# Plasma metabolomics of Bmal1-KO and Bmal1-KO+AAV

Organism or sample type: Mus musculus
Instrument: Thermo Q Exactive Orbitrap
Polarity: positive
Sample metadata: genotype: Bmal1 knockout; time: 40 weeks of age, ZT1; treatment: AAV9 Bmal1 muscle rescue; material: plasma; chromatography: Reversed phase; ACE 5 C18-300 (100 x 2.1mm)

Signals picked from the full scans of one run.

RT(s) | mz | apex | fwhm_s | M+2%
42 | 155.068 | 1.3e5 | 4 | -
42 | 142.948 | 1.1e5 | 1 | -
42 | 504.845 | 1.0e6 | 1 | -
42 | 370.867 | 8.7e5 | 1 | -
42 | 572.832 | 7.4e5 | 1 | -
42 | 354.893 | 7.3e5 | 1 | -
42 | 556.858 | 6.6e5 | 1 | -
42 | 422.881 | 6.0e5 | 1 | -
42 | 520.819 | 5.1e5 | 1 | -
42 | 454.829 | 4.6e5 | 1 | -
42 | 506.843 | 4.3e5 | 1 | -
42 | 588.806 | 4.0e5 | 1 | -
42 | 656.793 | 3.7e5 | 1 | -
42 | 630.790 | 3.5e5 | 1 | -
42 | 698.777 | 3.3e5 | 1 | -
42 | 548.826 | 3.2e5 | 1 | -
42 | 490.869 | 3.2e5 | 1 | -
42 | 766.764 | 2.9e5 | 1 | -
42 | 632.787 | 2.8e5 | 1 | -
42 | 522.816 | 2.7e5 | 1 | -
42 | 740.759 | 2.3e5 | 1 | -
42 | 672.771 | 2.1e5 | 1 | -
42 | 616.812 | 2.1e5 | 1 | -
42 | 590.804 | 2.0e5 | 1 | -
42 | 674.767 | 2.0e5 | 1 | -
42 | 267.977 | 1.1e5 | 1 | -
43 | 284.909 | 9.9e5 | 1 | -
43 | 494.816 | 7.7e5 | 1 | -
43 | 412.851 | 7.6e5 | 1 | -
43 | 316.857 | 5.9e5 | 2 | -
43 | 386.841 | 5.8e5 | 1 | -
43 | 496.813 | 5.6e5 | 1 | -
43 | 562.803 | 5.2e5 | 1 | -
43 | 302.880 | 5.1e5 | 1 | -
43 | 252.865 | 5.1e5 | 2 | -
43 | 468.810 | 5.0e5 | 1 | -
43 | 552.774 | 4.2e5 | 1 | -
43 | 510.790 | 4.2e5 | 1 | -
43 | 512.787 | 3.9e5 | 1 | -
43 | 286.906 | 3.8e5 | 1 | -
